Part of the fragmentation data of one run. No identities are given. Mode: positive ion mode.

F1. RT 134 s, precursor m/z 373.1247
132.1142 / 27.2; 159.0035 / 39.2; 180.9961 / 37.6; 185.0778 / 27.2; 205.0107 / 36.0; 220.0517 / 32.8; 234.0057 / 51.2; 261.0932 / 38.4; 278.0762 / 40.0; 285.2740 / 41.6; 295.0506 / 28.0; 313.1437 / 36.8; 371.1709 / 40.0; 373.1245 / 100.0

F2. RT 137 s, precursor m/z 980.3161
75.0675 / 21.9; 185.0751 / 20.0; 209.0770 / 17.3; 317.0899 / 19.6; 347.1231 / 17.3; 498.0484 / 17.3; 501.1547 / 100.0; 502.1570 / 31.2; 530.2787 / 22.7; 586.9884 / 18.1; 607.1439 / 18.8; 650.6382 / 20.0; 711.1489 / 17.3; 922.3645 / 17.3

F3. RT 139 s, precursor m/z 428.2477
133.0882 / 29.5; 136.8987 / 30.2; 191.0327 / 36.2; 197.0818 / 34.2; 209.0787 / 30.2; 222.9842 / 25.5; 235.1305 / 29.5; 267.0374 / 39.6; 332.0365 / 29.5; 343.1228 / 27.5; 369.1227 / 29.5; 410.0919 / 38.9; 411.2216 / 53.7; 412.2303 / 100.0

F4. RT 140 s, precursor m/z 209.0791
127.1185 / 29.6; 131.0003 / 32.0; 135.0353 / 30.4; 136.1268 / 30.4; 143.9997 / 30.4; 149.1144 / 32.8; 151.1040 / 42.4; 164.9812 / 34.4; 176.0637 / 32.0; 179.0683 / 46.4; 188.0245 / 31.2; 194.0607 / 48.8; 194.8253 / 28.8; 209.0792 / 100.0

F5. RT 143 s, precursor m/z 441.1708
120.0812 / 35.1; 177.0209 / 28.5; 179.1136 / 34.4; 214.8779 / 31.1; 216.1429 / 28.5; 256.1201 / 27.1; 263.0459 / 26.5; 300.6838 / 46.4; 343.1524 / 31.1; 378.1203 / 27.8; 420.2254 / 38.4; 424.2289 / 26.5; 425.0532 / 26.5; 441.1738 / 100.0

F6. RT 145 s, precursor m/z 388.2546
117.0518 / 12.2; 133.0875 / 29.2; 175.1011 / 11.8; 177.1070 / 12.4; 222.0876 / 13.1; 254.1489 / 13.8; 265.1674 / 16.5; 287.1833 / 12.7; 313.3271 / 12.0; 338.0873 / 12.2; 353.1822 / 11.8; 358.0950 / 11.5; 371.2264 / 100.0; 372.2307 / 35.3

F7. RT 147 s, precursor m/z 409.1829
129.0532 / 10.2; 133.0836 / 8.7; 137.0618 / 8.7; 153.9032 / 8.9; 183.0717 / 8.5; 226.0317 / 10.8; 240.0725 / 9.4; 262.1363 / 12.1; 287.0315 / 8.3; 320.1166 / 9.6; 321.2071 / 8.7; 353.1971 / 8.3; 372.1840 / 9.1; 409.1843 / 100.0

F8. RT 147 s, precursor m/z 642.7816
177.1135 / 31.5; 223.1001 / 24.5; 325.1712 / 29.3; 410.1806 / 26.6; 411.0799 / 27.7; 454.1706 / 27.7; 533.2114 / 23.9; 552.2570 / 29.3; 567.5994 / 25.5; 626.1462 / 27.2; 639.2214 / 25.0; 640.3187 / 26.1; 641.2155 / 26.6; 642.7814 / 100.0

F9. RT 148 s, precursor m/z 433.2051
114.1014 / 11.4; 155.9716 / 12.2; 163.0390 / 15.8; 209.0785 / 14.2; 230.8684 / 11.7; 263.0876 / 14.4; 271.9575 / 11.9; 303.0833 / 14.2; 307.1087 / 15.6; 343.0158 / 13.9; 352.0795 / 13.9; 372.1992 / 14.7; 422.8074 / 15.3; 433.2033 / 100.0

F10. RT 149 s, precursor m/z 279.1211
120.0811 / 34.7; 141.0937 / 38.7; 146.0608 / 29.8; 156.0686 / 22.6; 187.0950 / 39.5; 219.0933 / 30.6; 221.0743 / 46.8; 224.1178 / 28.2; 225.1409 / 22.6; 229.1209 / 36.3; 236.2395 / 31.4; 243.1269 / 45.2; 277.1064 / 34.7; 279.1214 / 100.0

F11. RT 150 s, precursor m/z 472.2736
145.0620 / 15.3; 211.0991 / 15.6; 234.0880 / 20.4; 257.0881 / 18.8; 259.0713 / 15.6; 259.1098 / 16.6; 284.1122 / 15.0; 316.7675 / 21.7; 380.0420 / 19.1; 427.0905 / 16.2; 454.1790 / 16.2; 455.2472 / 100.0; 470.4346 / 15.9; 472.2781 / 26.4

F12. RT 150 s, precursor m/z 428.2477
133.0308 / 32.9; 149.0487 / 32.9; 150.0441 / 32.3; 193.1123 / 32.9; 209.0799 / 32.3; 222.0460 / 33.5; 292.0705 / 37.3; 323.1682 / 57.1; 411.1484 / 31.1; 411.2146 / 100.0; 412.2226 / 50.3; 423.8188 / 39.1; 425.7795 / 31.1; 426.2231 / 30.4

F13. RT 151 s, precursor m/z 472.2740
106.9840 / 13.5; 114.0249 / 13.2; 133.0845 / 12.3; 138.0654 / 13.7; 221.1395 / 12.7; 228.1821 / 12.5; 261.1319 / 12.0; 273.9962 / 12.3; 371.0790 / 14.4; 391.1955 / 12.3; 392.0698 / 12.7; 455.2479 / 100.0; 456.2525 / 22.8; 457.2677 / 13.7

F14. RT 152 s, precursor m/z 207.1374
91.9003 / 52.6; 127.0803 / 55.1; 135.0445 / 69.2; 141.0370 / 84.6; 149.1071 / 88.5; 150.1026 / 52.6; 157.1096 / 55.1; 166.0834 / 51.3; 169.8737 / 71.8; 170.0138 / 100.0; 176.0927 / 52.6; 180.1110 / 53.9; 188.0981 / 60.3; 189.1207 / 62.8

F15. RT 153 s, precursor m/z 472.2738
121.1018 / 17.2; 137.0618 / 16.8; 195.0448 / 17.2; 195.1210 / 24.6; 201.9675 / 17.5; 261.1361 / 16.8; 273.1042 / 21.3; 343.2003 / 16.8; 356.1543 / 17.5; 359.3992 / 19.4; 430.4699 / 16.4; 455.2466 / 100.0; 456.2466 / 25.4; 456.2810 / 16.0

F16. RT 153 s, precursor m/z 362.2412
123.0455 / 48.2; 159.0815 / 36.2; 161.0580 / 36.2; 163.0828 / 33.3; 205.0507 / 42.6; 209.0541 / 34.0; 232.0736 / 56.7; 236.2977 / 33.3; 250.0816 / 54.6; 284.0754 / 39.7; 299.1534 / 37.6; 303.0588 / 34.7; 348.6971 / 41.8; 362.2446 / 100.0

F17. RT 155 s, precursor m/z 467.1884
123.0477 / 7.3; 124.0364 / 7.9; 129.1007 / 5.9; 155.0683 / 6.4; 185.0481 / 5.9; 239.1298 / 5.4; 281.0875 / 6.6; 286.1554 / 5.6; 383.1521 / 10.4; 399.1353 / 6.3; 424.2409 / 5.6; 465.2217 / 5.3; 465.2518 / 5.9; 467.1862 / 100.0

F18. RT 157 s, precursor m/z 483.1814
107.0560 / 13.6; 121.1061 / 12.6; 137.0583 / 24.1; 177.0552 / 13.9; 242.0623 / 12.8; 295.1942 / 15.8; 299.0673 / 16.6; 315.1159 / 28.6; 316.1184 / 13.6; 370.3624 / 18.4; 395.1178 / 12.8; 432.7230 / 13.1; 481.2598 / 25.4; 483.1841 / 100.0

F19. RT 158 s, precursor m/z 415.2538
132.1007 / 47.2; 133.0887 / 91.5; 145.0093 / 42.5; 199.1491 / 42.5; 250.0760 / 100.0; 253.0906 / 47.2; 284.1023 / 41.5; 300.2008 / 49.0; 302.8133 / 49.0; 316.3074 / 40.6; 327.2037 / 54.7; 373.7715 / 57.6; 413.4115 / 42.5; 415.2515 / 100.0

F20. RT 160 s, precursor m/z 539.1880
182.0608 / 12.0; 199.0762 / 12.6; 209.0772 / 11.8; 221.0539 / 16.0; 271.0920 / 12.3; 281.1315 / 13.6; 283.1549 / 33.2; 309.0757 / 15.0; 343.9235 / 12.0; 361.1673 / 13.1; 482.1183 / 13.4; 494.5110 / 16.3; 498.5199 / 14.2; 539.1920 / 100.0

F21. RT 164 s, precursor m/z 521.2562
93.0428 / 6.6; 263.1491 / 6.5; 265.1188 / 8.4; 283.1538 / 6.6; 309.1336 / 8.4; 360.9250 / 8.2; 374.7994 / 8.4; 435.1152 / 8.7; 450.2010 / 7.6; 462.0851 / 7.9; 501.2639 / 7.4; 519.1103 / 8.4; 519.2690 / 8.8; 521.2571 / 100.0

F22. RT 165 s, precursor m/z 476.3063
151.0405 / 20.1; 172.0519 / 22.7; 177.1099 / 27.5; 237.0915 / 20.1; 265.1662 / 21.2; 276.1385 / 22.7; 279.1343 / 23.0; 297.1447 / 27.5; 345.0760 / 20.8; 418.1271 / 20.4; 459.2804 / 100.0; 460.2793 / 35.7; 461.2764 / 22.3; 476.3046 / 58.0

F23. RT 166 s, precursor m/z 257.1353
111.0776 / 20.7; 131.0027 / 19.4; 137.0525 / 18.6; 159.1343 / 24.5; 174.0205 / 18.6; 187.1687 / 20.7; 193.1180 / 26.6; 197.0793 / 24.0; 216.0611 / 21.1; 221.1219 / 19.4; 241.1098 / 19.0; 255.1264 / 20.7; 255.1624 / 19.8; 257.1364 / 100.0

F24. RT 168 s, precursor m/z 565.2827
123.0389 / 2.0; 167.0796 / 2.0; 264.1508 / 1.7; 267.1620 / 2.0; 304.0266 / 1.7; 350.0996 / 1.9; 361.0742 / 1.7; 399.1435 / 1.9; 459.1380 / 1.7; 507.1280 / 1.8; 545.2944 / 2.1; 562.3378 / 3.0; 563.1393 / 7.2; 565.2835 / 100.0

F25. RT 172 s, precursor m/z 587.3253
107.0746 / 33.0; 133.0905 / 45.8; 139.0799 / 24.6; 155.0708 / 56.2; 181.0497 / 24.1; 217.1066 / 44.3; 239.1523 / 30.1; 319.1116 / 25.1; 349.1864 / 28.1; 393.2114 / 24.1; 412.2411 / 29.1; 481.2661 / 35.0; 575.0201 / 29.6; 587.3253 / 100.0

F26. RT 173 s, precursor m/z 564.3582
76.0640 / 15.7; 139.0377 / 14.8; 167.0712 / 14.6; 177.1081 / 15.7; 207.0619 / 13.2; 271.2197 / 13.2; 308.0688 / 13.2; 309.1827 / 22.3; 332.1708 / 13.5; 364.1157 / 13.5; 545.3260 / 14.0; 547.3326 / 97.8; 548.3466 / 27.5; 564.3569 / 100.0

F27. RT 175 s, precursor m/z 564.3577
133.0860 / 11.3; 148.0858 / 10.1; 177.1111 / 14.6; 221.1348 / 11.5; 265.1655 / 10.3; 323.1004 / 10.9; 323.1387 / 21.9; 353.2112 / 19.8; 503.3077 / 15.7; 547.3340 / 87.7; 548.3354 / 18.6; 548.3406 / 22.5; 549.3434 / 15.0; 564.3589 / 100.0

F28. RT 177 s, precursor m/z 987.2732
249.1166 / 24.0; 366.0930 / 21.5; 437.1269 / 24.5; 439.2307 / 21.5; 452.0526 / 22.0; 476.1239 / 24.5; 500.1740 / 22.0; 505.0551 / 22.0; 505.1319 / 100.0; 506.1321 / 52.0; 581.2313 / 26.5; 605.3024 / 22.0; 736.7224 / 26.0; 984.4777 / 27.0

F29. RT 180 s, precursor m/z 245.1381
143.1079 / 59.1; 165.1219 / 43.0; 171.1003 / 60.2; 171.1185 / 48.4; 183.1041 / 45.2; 186.2250 / 47.3; 189.1149 / 41.9; 190.9365 / 51.6; 193.1207 / 83.9; 201.1425 / 48.4; 205.0650 / 47.3; 211.1339 / 41.9; 227.1326 / 100.0; 245.1408 / 88.2

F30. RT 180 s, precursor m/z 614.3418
118.0854 / 15.2; 129.1077 / 13.9; 137.0560 / 15.5; 219.0991 / 13.3; 221.0301 / 13.9; 322.1816 / 13.6; 325.2000 / 13.6; 361.1595 / 14.2; 371.1520 / 16.8; 501.0512 / 16.2; 540.3353 / 14.9; 601.4161 / 16.2; 611.3786 / 17.5; 614.3419 / 100.0

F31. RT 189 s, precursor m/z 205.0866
115.0534 / 100.0; 118.0702 / 50.5; 144.0690 / 50.5; 145.0260 / 42.8; 145.0672 / 47.6; 146.9931 / 43.8; 152.1209 / 42.8; 155.0510 / 48.6; 157.9889 / 49.5; 160.0518 / 60.0; 162.0647 / 49.5; 173.0601 / 89.5; 190.0611 / 46.7; 202.0608 / 52.4

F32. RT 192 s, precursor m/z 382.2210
177.1347 / 43.4; 210.1229 / 38.8; 211.0995 / 40.1; 230.1071 / 37.5; 248.1354 / 38.2; 254.1459 / 39.5; 317.1609 / 41.5; 324.0095 / 36.8; 340.1506 / 37.5; 362.7173 / 42.1; 366.2072 / 39.5; 370.7379 / 64.5; 373.2093 / 73.7; 373.7113 / 100.0

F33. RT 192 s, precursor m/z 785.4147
151.0404 / 23.4; 153.0477 / 18.1; 292.1385 / 19.9; 341.1864 / 18.1; 369.1417 / 23.8; 395.2106 / 18.8; 467.1297 / 17.7; 473.1537 / 17.0; 475.1515 / 18.1; 599.2756 / 24.1; 614.2119 / 16.7; 774.9645 / 22.7; 782.4446 / 22.7; 785.4050 / 100.0

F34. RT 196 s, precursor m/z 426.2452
131.0730 / 18.3; 133.0868 / 25.6; 155.0683 / 20.3; 230.1131 / 17.7; 243.1442 / 17.7; 263.1479 / 29.1; 285.1597 / 27.6; 349.1877 / 19.2; 395.2320 / 28.8; 395.7075 / 17.4; 404.2289 / 37.2; 413.1039 / 18.0; 424.2368 / 20.9; 426.2470 / 100.0

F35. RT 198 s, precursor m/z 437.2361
233.0690 / 82.1; 252.1241 / 85.1; 264.1540 / 79.1; 283.0599 / 95.5; 296.1501 / 100.0; 307.1828 / 86.5; 316.1918 / 74.6; 340.1725 / 100.0; 352.1354 / 73.1; 387.7000 / 83.6; 406.1838 / 83.6; 426.2510 / 77.6; 426.7449 / 92.5; 428.2346 / 85.1

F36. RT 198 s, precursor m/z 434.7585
126.0303 / 53.4; 133.0859 / 85.4; 202.8168 / 55.3; 252.1260 / 62.1; 274.1378 / 54.4; 315.6881 / 58.2; 329.1849 / 80.6; 337.7543 / 66.0; 398.8690 / 60.2; 405.8630 / 57.2; 426.2420 / 100.0; 430.2055 / 53.4; 432.9673 / 57.2; 434.7539 / 77.6

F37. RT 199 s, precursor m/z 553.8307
149.0578 / 32.4; 269.1422 / 35.3; 305.1655 / 34.7; 308.0684 / 33.5; 361.0986 / 34.1; 393.2141 / 47.4; 531.8286 / 42.8; 534.2518 / 44.5; 545.3116 / 63.6; 545.8165 / 54.3; 551.1691 / 38.2; 552.2072 / 41.6; 552.3215 / 42.2; 553.8291 / 100.0

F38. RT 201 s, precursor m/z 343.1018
118.0832 / 28.1; 137.0612 / 59.5; 137.9626 / 31.9; 145.0716 / 30.3; 145.0980 / 29.2; 163.0747 / 26.0; 181.0533 / 100.0; 233.0904 / 27.0; 268.1606 / 30.8; 297.0814 / 32.4; 309.2050 / 28.6; 328.1748 / 27.6; 329.2139 / 33.0; 343.1059 / 28.1

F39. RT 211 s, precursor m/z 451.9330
133.0859 / 76.7; 241.0973 / 53.3; 250.8035 / 45.8; 328.2216 / 44.2; 334.2195 / 44.2; 334.8748 / 46.7; 371.2311 / 62.5; 375.6938 / 46.7; 387.2300 / 46.7; 398.0547 / 44.2; 437.2444 / 47.5; 449.2101 / 66.6; 450.2052 / 49.2; 451.9271 / 100.0

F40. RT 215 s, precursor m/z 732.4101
133.0835 / 37.0; 182.0417 / 31.2; 209.0856 / 31.2; 351.2546 / 26.9; 405.2394 / 35.1; 419.2383 / 30.8; 481.2555 / 35.6; 701.9282 / 28.9; 728.3136 / 28.4; 729.9253 / 100.0; 730.3585 / 31.2; 730.4311 / 37.0; 730.7217 / 28.9; 732.4008 / 56.2

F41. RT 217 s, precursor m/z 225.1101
109.0336 / 18.9; 109.1043 / 25.7; 113.0621 / 21.2; 125.0470 / 23.9; 125.0959 / 23.9; 127.0736 / 28.8; 133.1138 / 28.8; 135.0792 / 21.2; 149.8759 / 28.4; 151.1260 / 21.2; 168.1196 / 23.0; 200.9872 / 19.8; 209.1173 / 21.6; 225.1116 / 100.0

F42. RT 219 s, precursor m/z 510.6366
80.0567 / 69.9; 210.1200 / 72.6; 315.1120 / 64.4; 324.1886 / 64.4; 410.1201 / 64.4; 432.6899 / 65.8; 459.2752 / 100.0; 491.7131 / 76.7; 492.9716 / 72.6; 493.2721 / 72.6; 493.3252 / 79.4; 495.9543 / 64.4; 507.2924 / 91.8; 508.9400 / 69.9

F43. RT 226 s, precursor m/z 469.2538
133.0844 / 34.3; 145.0883 / 21.7; 146.0920 / 32.5; 177.1134 / 28.0; 287.1797 / 22.7; 288.1451 / 21.0; 351.1726 / 22.0; 411.1446 / 27.6; 461.9312 / 28.3; 466.2052 / 25.2; 466.2428 / 25.5; 467.2562 / 100.0; 467.3055 / 28.7; 469.2578 / 50.3

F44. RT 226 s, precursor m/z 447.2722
171.0924 / 71.0; 176.0741 / 100.0; 190.1178 / 73.9; 221.1364 / 75.3; 234.0696 / 76.8; 275.1238 / 73.9; 285.1732 / 75.3; 289.1358 / 76.8; 307.1679 / 75.3; 394.1175 / 87.0; 422.2551 / 81.2; 439.9313 / 79.7; 442.0669 / 82.6; 445.1856 / 72.5

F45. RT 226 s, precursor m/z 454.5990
133.0858 / 60.2; 151.0379 / 68.6; 155.1104 / 59.0; 210.1171 / 60.2; 312.1689 / 74.7; 313.1930 / 57.8; 321.0643 / 60.2; 329.1415 / 63.9; 346.2003 / 63.9; 435.2665 / 100.0; 445.9406 / 78.3; 450.9189 / 81.9; 452.2680 / 84.3; 452.9554 / 67.4

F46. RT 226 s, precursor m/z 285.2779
107.0529 / 94.2; 128.0671 / 57.7; 186.1597 / 68.3; 189.1265 / 90.4; 205.1703 / 49.0; 227.1279 / 91.4; 228.1379 / 64.4; 240.0909 / 48.1; 267.1283 / 51.9; 280.8676 / 47.1; 283.1087 / 85.6; 283.1694 / 82.7; 283.2675 / 47.1; 285.2778 / 100.0

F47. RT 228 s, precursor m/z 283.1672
97.1059 / 46.8; 107.0523 / 100.0; 116.0698 / 34.9; 163.1153 / 44.0; 183.0986 / 45.9; 188.9068 / 36.7; 189.1202 / 48.6; 205.0762 / 34.9; 217.0742 / 40.4; 225.8760 / 46.8; 249.1420 / 35.8; 253.1031 / 35.8; 259.1449 / 61.5; 281.2446 / 39.5

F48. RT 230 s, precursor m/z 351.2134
132.0685 / 4.2; 145.1196 / 4.2; 180.1218 / 4.0; 189.9972 / 5.0; 218.1770 / 4.0; 225.1231 / 4.6; 298.0908 / 4.5; 307.1926 / 3.9; 314.7131 / 4.2; 326.1015 / 4.0; 335.1881 / 4.2; 344.6767 / 4.2; 349.1945 / 19.0; 351.2132 / 100.0

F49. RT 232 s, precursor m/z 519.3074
177.1082 / 84.3; 221.1409 / 60.0; 243.1491 / 87.8; 265.1570 / 51.3; 287.1677 / 100.0; 394.2165 / 51.3; 398.2453 / 50.4; 408.2200 / 50.4; 483.1584 / 53.0; 499.6043 / 68.6; 507.5089 / 57.4; 516.6782 / 50.4; 517.2477 / 95.6; 517.2891 / 56.5

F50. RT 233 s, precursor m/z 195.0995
131.0026 / 16.8; 132.0525 / 20.9; 133.0928 / 19.1; 144.0332 / 14.6; 150.1295 / 12.3; 161.0732 / 21.8; 173.0609 / 19.1; 174.0493 / 25.9; 177.1109 / 24.1; 179.1029 / 20.5; 193.1235 / 25.5; 193.1733 / 24.1; 195.1005 / 100.0

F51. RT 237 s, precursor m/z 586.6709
144.0713 / 42.9; 221.1425 / 77.5; 223.0941 / 42.1; 276.1578 / 46.6; 338.8488 / 46.6; 356.4360 / 41.4; 389.8858 / 51.1; 402.9095 / 48.9; 405.7548 / 41.4; 457.1656 / 44.4; 578.0065 / 41.4; 579.3470 / 42.9; 583.3486 / 43.6; 585.0090 / 100.0

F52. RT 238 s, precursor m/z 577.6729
162.0673 / 72.7; 177.1109 / 100.0; 199.0732 / 70.1; 202.1853 / 70.1; 257.0764 / 74.0; 275.0018 / 72.7; 293.1667 / 76.6; 331.2101 / 72.7; 353.2186 / 75.3; 446.1521 / 75.3; 492.4813 / 71.4; 572.3315 / 74.0; 575.1345 / 74.0; 576.0751 / 85.7

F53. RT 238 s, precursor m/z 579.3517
157.1221 / 29.3; 218.0959 / 31.0; 221.1389 / 28.3; 224.1019 / 29.3; 243.1571 / 30.4; 287.1793 / 41.8; 337.1913 / 31.0; 445.2656 / 28.8; 509.3622 / 29.9; 513.2684 / 34.2; 557.2913 / 29.3; 577.2556 / 46.2; 577.3232 / 39.1; 579.3546 / 100.0

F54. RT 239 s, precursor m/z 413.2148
139.0728 / 15.0; 149.0585 / 16.1; 214.1229 / 17.3; 217.0772 / 15.4; 235.1702 / 15.0; 251.1629 / 16.9; 273.0877 / 17.3; 291.0816 / 15.4; 346.2116 / 19.6; 395.2832 / 25.0; 411.1566 / 16.1; 411.2776 / 16.1; 411.3411 / 15.8; 413.2142 / 100.0

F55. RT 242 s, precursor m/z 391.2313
107.0870 / 18.3; 125.0960 / 18.6; 137.1340 / 24.8; 237.0785 / 18.3; 245.1352 / 42.1; 246.1494 / 20.3; 262.1221 / 26.9; 263.0717 / 20.0; 285.3079 / 17.9; 313.1721 / 17.9; 350.3678 / 24.1; 355.2152 / 19.7; 373.2198 / 100.0; 374.2222 / 44.8

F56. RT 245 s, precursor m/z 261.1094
125.0269 / 45.7; 141.1268 / 37.9; 217.1593 / 24.1; 219.1169 / 47.4; 244.1755 / 31.9; 246.1168 / 35.4; 261.1096 / 100.0

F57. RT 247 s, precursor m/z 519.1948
124.0809 / 21.5; 135.0909 / 9.7; 138.0702 / 10.9; 155.1006 / 9.4; 175.0906 / 11.5; 177.1142 / 23.2; 199.1216 / 9.6; 204.7716 / 11.6; 220.1080 / 9.4; 221.1339 / 9.6; 406.9867 / 9.9; 460.6618 / 9.9; 502.3306 / 10.4; 519.1950 / 100.0

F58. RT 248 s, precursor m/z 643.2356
118.0443 / 100.0; 161.0580 / 63.9; 167.0709 / 48.1; 177.0527 / 46.3; 263.0963 / 50.0; 309.1561 / 64.8; 399.1555 / 48.1; 417.1559 / 87.9; 457.1658 / 50.0; 538.1633 / 48.1; 558.6455 / 46.3; 567.1793 / 50.9; 585.1292 / 54.6; 641.2898 / 75.0

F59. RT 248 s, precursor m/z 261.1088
121.1062 / 14.7; 127.9457 / 17.1; 150.0613 / 13.8; 166.9713 / 11.1; 199.1296 / 10.8; 200.0827 / 17.7; 205.0793 / 11.7; 214.0532 / 15.3; 219.0202 / 13.8; 225.0635 / 10.2; 231.7555 / 10.2; 242.9862 / 17.1; 245.0816 / 16.5; 261.1087 / 100.0

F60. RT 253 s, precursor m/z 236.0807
128.9944 / 16.0; 130.9980 / 13.8; 145.0202 / 14.5; 145.1075 / 17.8; 146.0271 / 13.8; 149.1313 / 18.8; 159.0663 / 14.5; 170.0579 / 16.0; 193.9983 / 15.1; 214.0821 / 19.1; 216.0375 / 17.5; 229.0878 / 18.2; 234.1062 / 14.5; 236.0807 / 100.0

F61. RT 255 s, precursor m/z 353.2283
83.0108 / 9.4; 95.0538 / 7.7; 119.0888 / 6.2; 125.0626 / 7.0; 135.0770 / 7.5; 197.0651 / 10.1; 219.0522 / 7.5; 235.1245 / 7.3; 314.1484 / 8.2; 317.2070 / 6.3; 333.1435 / 9.7; 334.2014 / 6.5; 351.2128 / 6.5; 353.2268 / 100.0

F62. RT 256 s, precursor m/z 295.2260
95.0597 / 36.4; 121.0645 / 39.7; 123.1162 / 36.4; 139.1151 / 40.4; 151.1071 / 37.7; 160.1357 / 100.0; 163.1128 / 31.8; 182.7865 / 33.8; 191.1483 / 30.5; 207.0762 / 32.4; 217.1975 / 52.3; 231.1166 / 31.1; 259.2045 / 35.1; 277.2177 / 53.0

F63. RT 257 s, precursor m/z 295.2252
106.0740 / 23.7; 121.1083 / 32.2; 125.0870 / 29.9; 137.0594 / 29.4; 139.0446 / 27.7; 141.1316 / 29.9; 160.1311 / 53.7; 163.0746 / 25.4; 188.1090 / 25.4; 233.0660 / 26.6; 268.1540 / 23.7; 277.2116 / 72.9; 293.1773 / 25.4; 293.2430 / 100.0

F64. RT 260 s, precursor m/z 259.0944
135.1163 / 59.3; 137.0595 / 90.7; 137.1341 / 75.9; 149.9809 / 77.8; 167.1458 / 90.7; 169.0242 / 87.1; 171.1082 / 44.4; 186.0730 / 96.3; 201.7753 / 40.7; 240.1374 / 100.0; 256.2667 / 48.1; 257.1212 / 24.1; 257.1819 / 68.5; 257.2568 / 72.2

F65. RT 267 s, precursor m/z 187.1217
118.9997 / 45.3; 133.0606 / 28.4; 141.0914 / 12.6; 144.8798 / 58.9; 146.9520 / 36.8; 165.0731 / 47.4; 187.1185 / 100.0

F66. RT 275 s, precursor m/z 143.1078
92.8721 / 32.6; 102.0144 / 44.2; 103.9584 / 71.6; 104.0079 / 44.2; 112.0824 / 29.5; 125.9656 / 46.3; 140.9497 / 62.1; 143.1041 / 100.0

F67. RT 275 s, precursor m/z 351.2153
178.9671 / 74.5; 179.0710 / 56.8; 197.1210 / 100.0; 205.1534 / 64.7; 245.1470 / 82.3; 255.1750 / 82.3; 267.1318 / 72.5; 293.2078 / 74.5; 295.1261 / 82.3; 302.9900 / 94.1; 315.2006 / 72.5; 332.1853 / 60.8; 349.1805 / 64.7; 349.2254 / 98.0

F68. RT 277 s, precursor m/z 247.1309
116.1064 / 17.6; 161.1010 / 18.6; 187.1424 / 22.4; 189.0110 / 21.4; 191.1099 / 17.1; 199.0088 / 23.3; 211.9300 / 19.0; 227.0623 / 16.7; 227.1283 / 13.8; 228.9796 / 20.5; 232.0829 / 17.6; 245.0941 / 3.3; 245.1315 / 14.8; 247.1302 / 100.0

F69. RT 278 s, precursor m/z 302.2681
93.0563 / 6.9; 137.1341 / 10.4; 183.1705 / 7.3; 209.1232 / 6.7; 213.0353 / 5.9; 225.1470 / 7.3; 234.9873 / 6.7; 236.2362 / 11.3; 243.1103 / 6.4; 264.2388 / 6.2; 265.1718 / 6.0; 266.2490 / 100.0; 267.2488 / 24.9; 300.2561 / 6.5

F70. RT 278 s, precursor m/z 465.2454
125.0916 / 20.9; 149.0294 / 21.9; 158.1016 / 26.5; 243.1754 / 21.9; 251.1063 / 25.5; 263.1299 / 26.5; 312.8941 / 21.4; 319.7252 / 19.9; 375.9448 / 24.0; 408.7351 / 25.5; 462.7315 / 30.1; 463.2621 / 39.3; 463.3099 / 33.2; 465.2472 / 100.0

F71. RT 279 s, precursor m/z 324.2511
124.9203 / 36.2; 127.0827 / 30.0; 169.0785 / 25.4; 191.1154 / 31.5; 194.0761 / 28.5; 208.1373 / 30.0; 211.0675 / 39.2; 221.1219 / 33.8; 251.1410 / 31.5; 263.1653 / 44.6; 265.2518 / 34.6; 289.1733 / 30.0; 322.2084 / 26.9; 324.2512 / 100.0

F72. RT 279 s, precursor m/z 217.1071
86.8993 / 8.6; 93.8682 / 10.9; 115.0536 / 7.1; 148.0809 / 15.4; 153.8909 / 14.3; 170.9754 / 9.0; 172.1171 / 7.4; 174.9905 / 24.7; 177.0839 / 9.7; 189.0465 / 8.3; 199.1267 / 9.7; 204.9083 / 10.4; 215.1442 / 10.0; 217.1057 / 100.0

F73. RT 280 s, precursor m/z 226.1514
135.0816 / 30.2; 137.9696 / 25.7; 141.9651 / 26.5; 153.9897 / 27.9; 155.0312 / 33.1; 167.9778 / 27.2; 195.1227 / 32.3; 198.1169 / 35.3; 198.1842 / 38.2; 209.0829 / 39.0; 209.1174 / 26.5; 209.1577 / 100.0; 219.0934 / 30.9; 224.1328 / 26.5

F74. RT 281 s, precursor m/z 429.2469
107.0890 / 41.6; 123.0433 / 46.9; 195.0365 / 48.7; 199.1295 / 43.4; 231.2074 / 47.8; 249.1516 / 49.6; 329.1670 / 46.0; 330.1354 / 51.3; 336.1714 / 52.2; 366.2149 / 42.5; 377.2780 / 42.5; 395.2778 / 62.0; 427.2515 / 40.7; 429.2454 / 100.0

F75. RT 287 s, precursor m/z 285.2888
95.0868 / 21.9; 104.0729 / 29.8; 127.0781 / 24.6; 135.1209 / 20.5; 165.0784 / 21.4; 189.0711 / 27.9; 203.1741 / 23.7; 205.0165 / 24.6; 240.2311 / 64.2; 241.1283 / 23.7; 241.2451 / 25.1; 246.0670 / 27.9; 283.1255 / 27.0; 285.2928 / 100.0

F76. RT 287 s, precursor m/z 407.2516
265.1415 / 47.0; 294.9892 / 50.0; 314.1872 / 51.0; 331.1921 / 45.0; 358.1288 / 47.0; 369.2336 / 44.0; 377.0877 / 48.0; 386.1304 / 69.0; 389.3713 / 45.0; 390.2436 / 49.0; 396.2145 / 48.0; 405.2138 / 100.0; 405.2783 / 70.0; 405.3095 / 46.0

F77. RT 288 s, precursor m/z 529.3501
171.1159 / 24.3; 198.0693 / 19.3; 210.9980 / 19.3; 223.1507 / 19.8; 251.1220 / 19.8; 267.1578 / 25.9; 301.0704 / 19.3; 301.1014 / 23.9; 356.9924 / 21.8; 415.1412 / 23.5; 432.3259 / 19.3; 515.2453 / 19.8; 527.3499 / 18.9; 529.3444 / 100.0

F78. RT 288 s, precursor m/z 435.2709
150.9328 / 13.7; 162.0749 / 14.3; 176.0795 / 14.0; 200.9817 / 19.3; 209.1318 / 20.0; 267.1513 / 16.7; 271.2004 / 16.0; 295.1328 / 17.0; 303.1770 / 16.0; 399.2447 / 19.3; 408.1840 / 17.0; 433.2133 / 24.7; 433.2523 / 36.7; 435.2721 / 100.0

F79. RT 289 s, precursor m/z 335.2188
158.9710 / 13.7; 163.0061 / 9.3; 237.1122 / 13.5; 245.0752 / 12.3; 255.8430 / 11.2; 263.0199 / 10.7; 288.0811 / 11.6; 290.1452 / 14.9; 293.2144 / 12.1; 297.9464 / 9.5; 317.2070 / 11.9; 319.2199 / 9.5; 333.2161 / 13.3; 335.2201 / 100.0

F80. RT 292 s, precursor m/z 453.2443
153.0551 / 17.7; 181.0417 / 16.0; 209.1145 / 19.4; 223.1684 / 18.1; 224.1685 / 17.0; 236.0163 / 18.1; 289.1595 / 15.6; 325.0069 / 16.7; 359.2482 / 15.6; 417.2198 / 18.1; 417.7891 / 21.5; 451.2092 / 18.4; 451.2689 / 41.0; 453.2437 / 100.0

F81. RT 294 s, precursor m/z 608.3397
133.0859 / 19.7; 143.0793 / 21.1; 171.1031 / 18.4; 171.1353 / 46.1; 172.1405 / 34.8; 389.1867 / 18.1; 406.0356 / 22.7; 533.8320 / 19.7; 561.8485 / 20.4; 566.7794 / 20.7; 605.3711 / 27.8; 605.8568 / 36.5; 606.3510 / 23.4; 608.3405 / 100.0

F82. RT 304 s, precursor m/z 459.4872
187.1523 / 56.9; 222.0165 / 34.9; 230.2486 / 100.0; 231.2531 / 44.0; 232.2466 / 38.5; 239.0961 / 42.2; 263.1395 / 46.8; 265.1384 / 44.0; 349.1954 / 40.4; 392.1843 / 41.3; 395.6999 / 36.7; 412.2188 / 54.2; 443.2480 / 41.3; 459.4903 / 96.3

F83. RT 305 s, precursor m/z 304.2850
137.0619 / 33.0; 159.0214 / 36.6; 209.0946 / 42.0; 231.0351 / 48.2; 238.2507 / 33.9; 245.0817 / 33.0; 250.2525 / 47.3; 264.1090 / 38.4; 265.0186 / 32.2; 285.1669 / 33.9; 286.2711 / 68.8; 287.2856 / 33.9; 302.0729 / 43.8; 304.2881 / 100.0

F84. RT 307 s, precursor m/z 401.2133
137.0503 / 11.8; 171.1380 / 32.4; 241.1408 / 13.1; 243.0266 / 9.3; 253.0338 / 9.8; 299.1571 / 10.8; 300.0631 / 10.2; 360.1809 / 10.0; 373.1756 / 11.0; 381.1801 / 13.9; 390.7173 / 16.4; 398.6708 / 12.7; 398.7145 / 11.4; 401.2131 / 100.0

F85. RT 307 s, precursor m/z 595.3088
135.0794 / 22.1; 137.0969 / 29.8; 165.0555 / 21.6; 167.1150 / 26.0; 209.1233 / 23.1; 267.1060 / 26.4; 287.0723 / 25.0; 298.1082 / 22.1; 334.9917 / 22.1; 335.6659 / 23.6; 479.2778 / 26.4; 524.1288 / 26.0; 592.3342 / 32.2; 593.3324 / 100.0

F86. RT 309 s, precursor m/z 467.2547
171.1366 / 14.7; 172.1436 / 8.0; 287.0688 / 5.2; 300.0906 / 6.0; 329.1419 / 5.3; 405.2342 / 5.3; 405.2743 / 6.4; 456.2582 / 12.4; 456.7618 / 10.1; 464.2141 / 5.3; 464.7755 / 15.3; 465.2501 / 7.1; 465.2773 / 5.5; 467.2544 / 100.0

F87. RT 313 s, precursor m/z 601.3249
105.0702 / 44.8; 120.0900 / 34.4; 184.0804 / 42.2; 195.1145 / 40.3; 271.1577 / 35.7; 301.1121 / 29.9; 413.2087 / 40.3; 415.2358 / 83.1; 482.1709 / 31.2; 546.7666 / 39.0; 583.3036 / 100.0; 584.3182 / 61.7; 585.3372 / 33.1; 599.3345 / 30.5

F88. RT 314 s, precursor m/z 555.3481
82.8931 / 40.5; 103.0543 / 38.9; 135.0031 / 37.3; 184.0723 / 40.5; 199.1044 / 46.0; 219.1407 / 36.5; 272.1319 / 38.9; 281.1516 / 42.8; 488.6646 / 49.2; 502.3667 / 60.3; 524.8262 / 36.5; 552.3095 / 75.4; 553.3319 / 100.0; 555.3428 / 44.4

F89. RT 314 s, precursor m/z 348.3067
130.9982 / 85.2; 131.8812 / 77.8; 160.9799 / 88.9; 171.1395 / 85.2; 204.1656 / 83.3; 205.0794 / 81.5; 227.9329 / 79.6; 304.9194 / 85.2; 305.0236 / 85.2; 308.1913 / 77.8; 322.1566 / 98.1; 330.3021 / 88.9; 332.6972 / 81.5; 333.2165 / 100.0

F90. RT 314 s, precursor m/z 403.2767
159.1045 / 51.1; 214.1231 / 66.3; 245.2313 / 47.8; 257.0671 / 46.7; 279.2295 / 45.7; 298.1667 / 50.0; 303.1014 / 51.1; 346.2379 / 58.7; 349.0655 / 58.7; 360.2074 / 46.7; 383.2033 / 53.3; 392.1846 / 50.0; 401.2266 / 100.0; 401.2662 / 91.3

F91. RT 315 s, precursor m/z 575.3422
151.0748 / 23.8; 227.1272 / 41.4; 245.1401 / 45.1; 369.2255 / 35.6; 370.2643 / 35.6; 371.2290 / 27.1; 387.2379 / 100.0; 415.2328 / 61.9; 455.2646 / 28.3; 539.3147 / 29.5; 557.3292 / 82.8; 558.3409 / 33.2; 558.3871 / 26.6; 573.1990 / 45.1

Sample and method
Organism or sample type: Homo sapiens
MS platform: maXis
Preparation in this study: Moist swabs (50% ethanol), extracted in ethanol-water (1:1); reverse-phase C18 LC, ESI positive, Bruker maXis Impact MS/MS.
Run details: method: electrospray ionization (positive), C18 reverse phase, maXis Impact; clinical group: healthy; material: skin swab; extract: ethanol-water (1:1)
Dataset: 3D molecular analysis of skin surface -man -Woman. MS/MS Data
